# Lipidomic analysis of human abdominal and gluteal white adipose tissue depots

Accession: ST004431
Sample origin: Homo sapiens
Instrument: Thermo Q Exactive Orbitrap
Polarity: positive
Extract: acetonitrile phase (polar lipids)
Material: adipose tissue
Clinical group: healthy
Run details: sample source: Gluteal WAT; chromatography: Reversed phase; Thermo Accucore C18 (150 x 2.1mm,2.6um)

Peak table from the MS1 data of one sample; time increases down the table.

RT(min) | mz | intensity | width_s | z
0.18 | 295.1910 | 2.2e4 | 29 | -
0.23 | 618.8318 | 1.7e4 | 21 | -
0.31 | 311.2951 | 2.2e4 | 24 | -
0.31 | 496.3403 | 2.2e4 | 34 | -
0.31 | 252.2041 | 2.1e4 | 29 | -
0.31 | 340.2599 | 2.1e4 | 19 | -
0.40 | 360.2751 | 1.9e4 | 24 | -
0.40 | 334.9157 | 1.8e4 | 11 | -
0.45 | 580.9192 | 2.2e4 | 24 | -
0.45 | 286.8472 | 2.0e4 | 27 | -
0.45 | 328.0821 | 1.9e4 | 27 | -
0.49 | 583.8211 | 2.9e4 | 24 | -
0.49 | 369.8279 | 2.2e4 | 16 | -
0.49 | 492.8668 | 2.2e4 | 27 | -
0.53 | 259.1332 | 2.4e4 | 27 | -
0.53 | 527.8696 | 2.1e4 | 19 | -
0.53 | 272.2307 | 2.0e4 | 16 | -
0.53 | 303.9394 | 2.0e4 | 24 | -
0.58 | 440.3180 | 2.8e4 | 21 | -
0.58 | 479.2628 | 2.6e4 | 21 | -
0.58 | 288.1812 | 2.4e4 | 34 | -
0.62 | 319.2250 | 2.2e4 | 32 | -
0.62 | 503.3790 | 2.2e4 | 13 | -
0.62 | 393.2689 | 2.1e4 | 13 | -
0.76 | 476.3076 | 6.4e5 | 8 | -
0.76 | 564.3596 | 5.6e5 | 8 | -
0.76 | 520.3335 | 5.3e5 | 8 | -
0.76 | 374.2537 | 4.7e5 | 13 | -
0.76 | 327.2018 | 3.0e5 | 10 | -
0.76 | 469.3147 | 1.9e5 | 16 | -
0.80 | 362.2423 | 5.1e5 | 10 | -
0.80 | 286.2016 | 4.9e5 | 10 | -
0.80 | 420.8856 | 4.7e5 | 10 | -
0.80 | 328.2121 | 4.0e5 | 16 | -
0.80 | 389.2534 | 3.9e5 | 10 | -
0.80 | 352.8978 | 3.8e5 | 13 | -
0.80 | 513.3411 | 2.8e5 | 16 | -
0.80 | 270.9779 | 2.0e5 | 13 | -
0.84 | 260.1858 | 6.0e5 | 11 | -
0.84 | 314.2331 | 3.3e5 | 18 | -
0.84 | 498.9021 | 3.0e5 | 8 | -
0.84 | 429.2362 | 2.6e5 | 13 | -
0.84 | 558.4011 | 2.2e5 | 16 | -
0.84 | 602.4258 | 1.9e5 | 13 | -
0.84 | 426.3055 | 1.7e5 | 16 | -
0.88 | 838.5434 | 6.4e5 | 16 | 1
0.88 | 368.2911 | 6.3e5 | 13 | -
0.88 | 315.1782 | 3.9e5 | 10 | -
0.88 | 453.3444 | 3.7e5 | 13 | -
0.88 | 309.2277 | 3.7e5 | 16 | -
0.88 | 321.2906 | 3.4e5 | 11 | -
0.88 | 310.2230 | 3.3e5 | 16 | -
0.88 | 358.2594 | 3.2e5 | 16 | -
0.88 | 296.1858 | 3.0e5 | 13 | -
0.88 | 611.3914 | 2.1e5 | 16 | -
0.93 | 299.1106 | 4.7e5 | 16 | -
0.93 | 312.2517 | 3.6e5 | 8 | -
0.93 | 267.1572 | 2.5e5 | 8 | -
0.93 | 332.8718 | 2.3e5 | 32 | -
0.93 | 251.1644 | 1.8e5 | 21 | -
0.93 | 724.5110 | 1.8e5 | 13 | -
0.93 | 424.8979 | 1.5e5 | 11 | -
0.97 | 996.6008 | 6.4e5 | 26 | 1
0.97 | 283.1908 | 2.0e5 | 11 | -
0.97 | 299.2586 | 1.1e5 | 11 | -
1.02 | 491.7968 | 3.3e5 | 21 | -
1.02 | 520.8180 | 3.1e5 | 24 | -
1.02 | 768.5383 | 3.1e5 | 24 | -
1.02 | 513.8098 | 2.9e5 | 37 | -
1.02 | 295.1966 | 2.6e5 | 24 | -
1.02 | 570.8265 | 2.5e5 | 13 | -
1.02 | 418.2447 | 2.1e5 | 8 | -
1.02 | 300.8960 | 1.3e5 | 11 | -
1.06 | 277.1784 | 6.2e5 | 13 | -
1.06 | 255.1961 | 5.6e5 | 16 | -
1.06 | 505.3540 | 3.9e5 | 16 | -
1.06 | 300.2534 | 3.9e5 | 16 | -
1.06 | 361.2346 | 2.2e5 | 21 | -
1.11 | 461.3278 | 6.2e5 | 18 | 2
1.11 | 456.7942 | 5.1e5 | 18 | 2
1.11 | 483.3418 | 5.0e5 | 18 | -
1.11 | 527.3673 | 4.6e5 | 11 | -
1.15 | 571.5224 | 5.9e5 | 10 | -
1.15 | 259.1700 | 5.7e5 | 13 | -
1.15 | 772.5430 | 5.6e5 | 24 | 1
1.15 | 816.5686 | 5.6e5 | 10 | -
1.15 | 362.2886 | 5.0e5 | 24 | -
1.15 | 406.7867 | 3.8e5 | 24 | -
1.15 | 860.5942 | 2.8e5 | 13 | -
1.15 | 291.1948 | 2.2e5 | 24 | -
1.15 | 263.2013 | 2.0e5 | 24 | -
1.19 | 314.2691 | 5.6e5 | 26 | -
1.19 | 274.1703 | 3.4e5 | 8 | -
1.19 | 251.2008 | 3.3e5 | 50 | -
1.19 | 278.8940 | 2.0e5 | 303 | -
1.19 | 328.2485 | 1.9e5 | 47 | -
1.19 | 253.2168 | 1.8e5 | 59 | -
1.19 | 274.1440 | 1.8e5 | 16 | -
1.19 | 344.2798 | 1.6e5 | 32 | -
1.24 | 385.7758 | 4.0e5 | 35 | -
1.24 | 321.2428 | 2.9e5 | 21 | -
1.28 | 358.3126 | 4.0e5 | 10 | -
1.28 | 324.2751 | 3.8e5 | 8 | -
1.28 | 315.2693 | 3.4e5 | 8 | -
1.28 | 334.2759 | 2.8e5 | 8 | -
1.28 | 392.3539 | 1.8e5 | 11 | -
1.28 | 270.3162 | 1.7e5 | 11 | -
1.28 | 281.2111 | 1.6e5 | 11 | -
1.28 | 769.5415 | 1.1e5 | 13 | -
1.32 | 343.2957 | 5.3e5 | 13 | -
1.32 | 375.7674 | 3.5e5 | 45 | -
1.32 | 302.2696 | 2.4e5 | 11 | -
1.32 | 358.2957 | 1.8e5 | 27 | -
1.32 | 341.2692 | 1.5e5 | 16 | -
1.32 | 330.2647 | 1.4e5 | 56 | -
1.37 | 325.2013 | 5.0e5 | 11 | -
1.37 | 253.1802 | 4.8e5 | 11 | -
1.37 | 283.2273 | 3.3e5 | 21 | -
1.37 | 372.1365 | 3.1e5 | 8 | -
1.37 | 328.2850 | 2.6e5 | 19 | -
1.37 | 385.3176 | 2.3e5 | 8 | -
1.37 | 323.2213 | 1.4e5 | 11 | -
1.37 | 305.2099 | 1.3e5 | 19 | -
1.37 | 302.2333 | 7.1e4 | 19 | -
1.37 | 280.2358 | 5.8e4 | 83 | -
1.41 | 376.3065 | 4.3e5 | 19 | -
1.41 | 360.3114 | 2.6e5 | 8 | -
1.41 | 382.3170 | 2.3e5 | 8 | -
1.41 | 332.2800 | 2.2e5 | 16 | -
1.41 | 307.2262 | 1.1e5 | 19 | -
1.41 | 280.1857 | 1.0e5 | 19 | -
1.41 | 289.2170 | 7.6e4 | 35 | -
1.41 | 346.2961 | 7.1e4 | 16 | -
1.41 | 280.8908 | 6.1e4 | 122 | -
1.41 | 402.3226 | 5.6e4 | 11 | -
1.41 | 318.2416 | 4.6e4 | 13 | -
1.46 | 452.3229 | 5.7e5 | 11 | 1
1.46 | 309.2060 | 3.5e5 | 19 | -
1.46 | 337.2362 | 1.7e5 | 21 | -
1.46 | 277.2164 | 1.1e5 | 61 | -
1.46 | 253.1629 | 1.0e5 | 11 | -
1.46 | 287.2008 | 1.0e5 | 19 | -
1.50 | 315.1364 | 4.9e5 | 11 | -
1.50 | 326.3061 | 1.0e5 | 14 | -
1.50 | 309.2422 | 9.9e4 | 29 | -
1.50 | 278.2482 | 8.2e4 | 13 | -
1.50 | 379.8567 | 7.2e4 | 120 | -
1.50 | 303.2322 | 4.9e4 | 22 | -
1.55 | 304.2856 | 2.0e5 | 11 | -
1.55 | 339.2171 | 1.3e5 | 11 | -
1.55 | 342.3736 | 5.3e4 | 21 | -
1.55 | 315.2537 | 4.4e4 | 22 | -
1.59 | 437.3749 | 4.0e5 | 11 | -
1.59 | 304.2488 | 3.3e5 | 11 | -
1.59 | 460.3641 | 8.8e4 | 67 | -
1.59 | 398.3274 | 7.5e4 | 53 | -
1.59 | 333.2061 | 7.5e4 | 43 | -
1.59 | 337.2008 | 6.6e4 | 13 | -
1.59 | 351.2526 | 6.0e4 | 59 | -
1.59 | 280.5206 | 4.6e4 | 29 | -
1.64 | 265.2169 | 3.1e5 | 11 | -
1.64 | 342.3007 | 2.2e5 | 37 | -
1.64 | 312.2541 | 1.8e5 | 13 | -
1.64 | 390.3389 | 1.4e5 | 11 | -
1.64 | 319.2250 | 1.3e5 | 32 | -
1.64 | 294.2433 | 9.7e4 | 22 | -
1.64 | 298.2466 | 8.7e4 | 56 | -
1.64 | 384.3475 | 7.5e4 | 14 | -
1.64 | 340.2851 | 6.2e4 | 53 | -
1.64 | 499.0796 | 6.2e4 | 13 | -
1.64 | 601.5247 | 5.5e4 | 24 | -
1.64 | 431.8588 | 4.6e4 | 77 | -
1.68 | 256.3003 | 6.0e5 | 11 | -
1.68 | 345.3167 | 5.3e5 | 11 | -
1.68 | 390.3216 | 1.8e5 | 19 | -
1.68 | 372.3115 | 1.6e5 | 45 | -
1.68 | 477.0971 | 9.7e4 | 21 | -
1.68 | 486.8687 | 7.3e4 | 120 | -
1.68 | 271.1909 | 6.8e4 | 43 | -
1.68 | 261.2216 | 6.0e4 | 13 | -
1.68 | 368.3160 | 4.8e4 | 11 | -
1.68 | 586.5422 | 4.4e4 | 32 | -
1.68 | 458.3485 | 4.4e4 | 40 | -
1.73 | 298.2746 | 1.7e5 | 13 | -
1.73 | 314.3058 | 1.4e5 | 16 | -
1.73 | 326.2332 | 8.1e4 | 35 | -
1.73 | 333.2410 | 7.5e4 | 37 | -
1.73 | 291.2319 | 6.9e4 | 75 | -
1.73 | 493.1233 | 6.9e4 | 16 | -
1.73 | 319.8800 | 5.9e4 | 16 | -
1.73 | 442.1256 | 5.6e4 | 13 | -
1.73 | 415.1068 | 4.6e4 | 11 | -
1.73 | 284.9088 | 4.3e4 | 37 | -
1.77 | 269.2482 | 2.5e5 | 13 | -
1.77 | 302.2714 | 2.4e5 | 13 | -
1.77 | 358.3322 | 2.1e5 | 13 | -
1.77 | 294.8790 | 1.7e5 | 189 | 1
1.77 | 356.3165 | 1.3e5 | 43 | -
1.77 | 323.2586 | 6.7e4 | 61 | -
1.77 | 345.2642 | 4.6e4 | 37 | -
1.82 | 613.3474 | 5.1e5 | 8 | -
1.82 | 362.3272 | 3.1e5 | 19 | -
1.82 | 344.3162 | 1.4e5 | 16 | -
1.82 | 305.9127 | 1.3e5 | 277 | -
1.82 | 572.4371 | 8.7e4 | 13 | -
1.82 | 368.8230 | 8.3e4 | 120 | -
1.82 | 385.8129 | 5.0e4 | 35 | -
1.86 | 328.3216 | 5.6e5 | 13 | 1
1.86 | 336.3114 | 3.0e5 | 11 | -
1.86 | 416.2684 | 2.5e5 | 11 | -
1.86 | 280.2643 | 2.2e5 | 16 | -
1.86 | 319.2850 | 2.1e5 | 11 | -
1.86 | 320.2567 | 1.9e5 | 11 | -
1.86 | 324.2538 | 1.3e5 | 16 | -
1.86 | 373.9005 | 7.9e4 | 117 | -
1.86 | 337.2745 | 6.7e4 | 80 | -
1.86 | 253.1442 | 5.8e4 | 21 | -
1.90 | 512.4171 | 5.3e5 | 11 | 1
1.90 | 548.3476 | 4.9e5 | 11 | -
1.90 | 504.3213 | 4.9e5 | 11 | -
1.90 | 415.3903 | 4.6e5 | 11 | 1
1.90 | 460.2949 | 4.2e5 | 11 | -
1.90 | 592.3739 | 4.0e5 | 11 | -
1.90 | 424.3643 | 4.0e5 | 11 | 1
1.90 | 420.3845 | 3.7e5 | 8 | -
1.90 | 296.2592 | 2.5e5 | 13 | -
1.90 | 255.2325 | 2.4e5 | 27 | 1
1.90 | 362.8664 | 1.8e5 | 197 | -
1.90 | 281.1738 | 1.8e5 | 13 | -
1.90 | 453.3464 | 1.3e5 | 13 | -
1.90 | 282.2797 | 1.3e5 | 8 | -
1.90 | 528.4113 | 1.3e5 | 11 | -
1.90 | 369.3007 | 8.3e4 | 16 | -
1.90 | 447.8448 | 6.5e4 | 114 | -
1.90 | 430.3901 | 6.0e4 | 19 | -
1.90 | 335.2577 | 4.7e4 | 29 | -
1.90 | 396.3678 | 3.2e4 | 24 | -
1.95 | 371.3275 | 4.5e5 | 11 | -
1.95 | 273.1855 | 4.0e5 | 13 | -
1.95 | 374.3273 | 1.4e5 | 16 | -
1.95 | 484.3856 | 1.3e5 | 13 | -
1.95 | 344.2973 | 1.1e5 | 11 | -
1.95 | 305.2477 | 6.2e4 | 91 | -
1.95 | 518.3253 | 5.9e4 | 11 | -
1.95 | 656.5839 | 5.2e4 | 114 | -
1.95 | 414.3584 | 4.2e4 | 19 | -
1.99 | 316.2854 | 1.8e5 | 13 | -
1.99 | 311.2584 | 1.5e5 | 48 | -
1.99 | 440.3597 | 1.3e5 | 13 | -
1.99 | 444.3332 | 8.5e4 | 29 | -
1.99 | 328.2575 | 4.8e4 | 53 | -
2.04 | 386.3273 | 1.0e5 | 67 | -
2.04 | 400.3065 | 6.4e4 | 53 | -
2.08 | 396.3331 | 1.7e5 | 16 | -
2.08 | 352.3066 | 1.0e5 | 21 | -
2.08 | 439.1514 | 7.4e4 | 101 | -
2.08 | 400.3431 | 6.8e4 | 32 | -
2.08 | 428.3748 | 6.4e4 | 11 | -
2.08 | 366.3225 | 5.5e4 | 16 | -
2.08 | 513.0957 | 5.4e4 | 24 | -
2.12 | 316.3218 | 4.5e5 | 11 | -
2.12 | 414.1840 | 2.1e5 | 13 | -
2.12 | 468.3099 | 2.0e5 | 16 | 1
2.12 | 325.2743 | 8.7e4 | 67 | -
2.12 | 491.1133 | 8.6e4 | 32 | -
2.12 | 335.2799 | 7.7e4 | 24 | -
2.12 | 630.4805 | 5.7e4 | 21 | -
2.12 | 363.8709 | 4.2e4 | 43 | -
2.12 | 288.2905 | 4.1e4 | 32 | -
2.17 | 291.2537 | 4.4e5 | 16 | 1
2.17 | 284.2592 | 4.2e5 | 11 | -
2.17 | 305.2694 | 4.0e5 | 13 | -
2.17 | 308.2803 | 3.2e5 | 16 | -
2.17 | 722.5072 | 3.2e5 | 13 | -
2.17 | 322.2960 | 2.7e5 | 16 | -
2.17 | 372.3483 | 1.6e5 | 13 | -
2.17 | 586.4525 | 6.9e4 | 24 | -
2.17 | 306.2430 | 6.7e4 | 117 | -
2.17 | 372.1671 | 5.9e4 | 16 | -
2.17 | 507.1393 | 5.4e4 | 13 | -
2.17 | 456.1417 | 5.0e4 | 16 | -
2.21 | 778.4506 | 6.2e5 | 13 | 1
2.21 | 595.4232 | 4.1e5 | 8 | -
2.21 | 674.4031 | 3.8e5 | 11 | -
2.21 | 783.4067 | 3.3e5 | 16 | -
2.21 | 284.2956 | 1.1e5 | 16 | -
2.21 | 568.3416 | 8.9e4 | 13 | -
2.21 | 542.4272 | 8.8e4 | 32 | -
2.21 | 310.2377 | 7.3e4 | 11 | -
2.21 | 293.1747 | 3.8e4 | 24 | -
2.26 | 354.3376 | 4.2e5 | 19 | 1
2.26 | 329.2118 | 1.9e5 | 8 | -
2.26 | 498.4014 | 7.6e4 | 48 | -
2.26 | 624.9454 | 4.2e4 | 13 | -
2.26 | 315.2538 | 3.3e4 | 24 | -
2.30 | 551.3971 | 3.9e5 | 8 | -
2.30 | 404.8202 | 5.0e4 | 51 | -
2.35 | 448.2919 | 5.2e5 | 11 | -
2.35 | 808.5434 | 3.1e5 | 13 | -
2.35 | 302.2697 | 2.9e5 | 11 | -
2.35 | 762.4556 | 1.9e5 | 29 | -
2.35 | 767.4121 | 1.5e5 | 16 | -
2.35 | 329.1602 | 1.5e5 | 8 | -
2.35 | 454.3753 | 9.3e4 | 35 | -
2.35 | 580.4166 | 7.4e4 | 88 | 2
2.39 | 507.3706 | 3.3e5 | 16 | -
2.39 | 776.5750 | 2.7e5 | 13 | -
2.39 | 410.3488 | 1.1e5 | 21 | -
2.39 | 448.8389 | 4.1e4 | 11 | -
2.39 | 314.3060 | 3.9e4 | 24 | -
2.44 | 764.5172 | 4.0e5 | 11 | 1
2.44 | 280.2254 | 3.9e5 | 11 | -
2.44 | 485.3584 | 3.7e5 | 13 | 2
2.44 | 287.2224 | 2.7e5 | 8 | -
2.44 | 332.2803 | 1.5e5 | 19 | -
2.44 | 331.0029 | 3.7e4 | 16 | -
2.48 | 281.2959 | 5.9e5 | 8 | -
2.48 | 732.5489 | 4.5e5 | 13 | 1
2.48 | 368.2805 | 4.4e5 | 8 | -
2.48 | 720.4910 | 3.2e5 | 13 | -
2.48 | 282.2799 | 2.7e5 | 11 | -
2.48 | 463.3441 | 2.5e5 | 11 | 2
2.48 | 602.9319 | 5.6e4 | 35 | -
2.48 | 401.1760 | 5.4e4 | 74 | -
2.52 | 441.3320 | 1.9e5 | 24 | 2
2.52 | 542.3232 | 1.4e5 | 11 | -
2.52 | 486.3799 | 1.3e5 | 13 | -
2.52 | 370.3326 | 1.2e5 | 43 | -
2.52 | 324.2904 | 1.1e5 | 13 | -
2.52 | 864.6280 | 9.6e4 | 19 | -
2.52 | 293.2481 | 8.3e4 | 75 | -
2.57 | 374.3636 | 5.3e5 | 11 | -
2.57 | 353.2685 | 2.3e5 | 16 | -
2.57 | 676.4647 | 2.1e5 | 11 | -
2.57 | 820.6011 | 1.9e5 | 21 | -
2.57 | 419.3173 | 1.9e5 | 11 | -
2.57 | 339.2900 | 1.9e5 | 19 | -
2.57 | 443.2921 | 1.2e5 | 13 | -
2.57 | 536.3910 | 1.1e5 | 80 | 2
2.61 | 776.5748 | 3.2e5 | 11 | 1
2.61 | 397.2958 | 3.1e5 | 11 | -
2.61 | 442.3536 | 1.5e5 | 13 | -
2.61 | 302.2333 | 4.5e4 | 69 | -
2.66 | 730.4655 | 6.3e5 | 11 | -
2.66 | 735.4206 | 5.4e5 | 11 | -
2.66 | 482.3256 | 5.1e5 | 11 | -
2.66 | 336.3115 | 4.3e5 | 19 | 1
2.66 | 319.2850 | 4.1e5 | 16 | 1
2.66 | 396.3118 | 3.5e5 | 13 | -
2.66 | 410.2911 | 3.1e5 | 11 | -
2.66 | 374.3446 | 2.5e5 | 11 | -
2.66 | 758.4968 | 1.9e5 | 11 | -
2.66 | 514.3777 | 1.7e5 | 53 | 2
2.66 | 285.3352 | 1.4e5 | 195 | -
2.66 | 307.1909 | 9.4e4 | 21 | -
2.66 | 438.3225 | 9.2e4 | 11 | -
2.66 | 604.4441 | 6.7e4 | 13 | -
2.66 | 271.1546 | 5.5e4 | 24 | -
2.66 | 437.8764 | 4.2e4 | 19 | -
2.70 | 316.2854 | 4.0e5 | 11 | -
2.70 | 375.2513 | 2.3e5 | 11 | -
2.70 | 492.3654 | 1.6e5 | 43 | 2
2.70 | 384.3116 | 1.0e5 | 29 | -
2.70 | 629.5563 | 4.1e4 | 53 | -
2.75 | 470.3519 | 2.8e5 | 16 | 2
2.75 | 331.2250 | 1.2e5 | 11 | -
2.75 | 400.3794 | 1.2e5 | 11 | -
2.75 | 341.3058 | 1.2e5 | 93 | -
2.75 | 326.2695 | 1.1e5 | 11 | -
2.75 | 560.4171 | 9.2e4 | 13 | -
2.75 | 285.2430 | 8.4e4 | 122 | -
2.75 | 320.3166 | 6.0e4 | 11 | -
2.75 | 292.2851 | 5.6e4 | 11 | -
2.75 | 586.5419 | 4.6e4 | 43 | -
2.75 | 376.3259 | 4.2e4 | 43 | -
2.79 | 749.4006 | 5.8e5 | 16 | -
2.79 | 744.4451 | 4.7e5 | 13 | 1
2.79 | 448.3389 | 2.8e5 | 16 | 2
2.79 | 253.1804 | 1.5e5 | 27 | -
2.79 | 311.2951 | 1.5e5 | 11 | -
2.79 | 878.6430 | 1.3e5 | 13 | -
2.79 | 511.3048 | 1.2e5 | 19 | -
2.79 | 450.3221 | 8.2e4 | 48 | -
2.79 | 558.9056 | 6.3e4 | 64 | -
2.79 | 624.4424 | 5.5e4 | 69 | -
2.79 | 460.2942 | 4.2e4 | 29 | -
2.83 | 546.3570 | 4.4e5 | 13 | 1
2.83 | 732.4443 | 2.0e5 | 13 | -
2.83 | 737.3993 | 1.5e5 | 13 | -
2.83 | 470.3974 | 1.2e5 | 21 | -
2.83 | 350.3063 | 1.0e5 | 27 | -
2.83 | 544.3861 | 8.7e4 | 13 | -
2.88 | 834.6164 | 2.4e5 | 16 | 1
2.88 | 426.3251 | 2.4e5 | 16 | 2
2.88 | 576.3789 | 2.4e5 | 11 | -
2.88 | 262.8885 | 1.2e5 | 259 | -
2.88 | 270.2797 | 1.2e5 | 16 | -
2.88 | 497.4253 | 1.1e5 | 19 | -
2.88 | 628.4998 | 8.0e4 | 45 | -
2.88 | 472.3645 | 7.8e4 | 19 | -
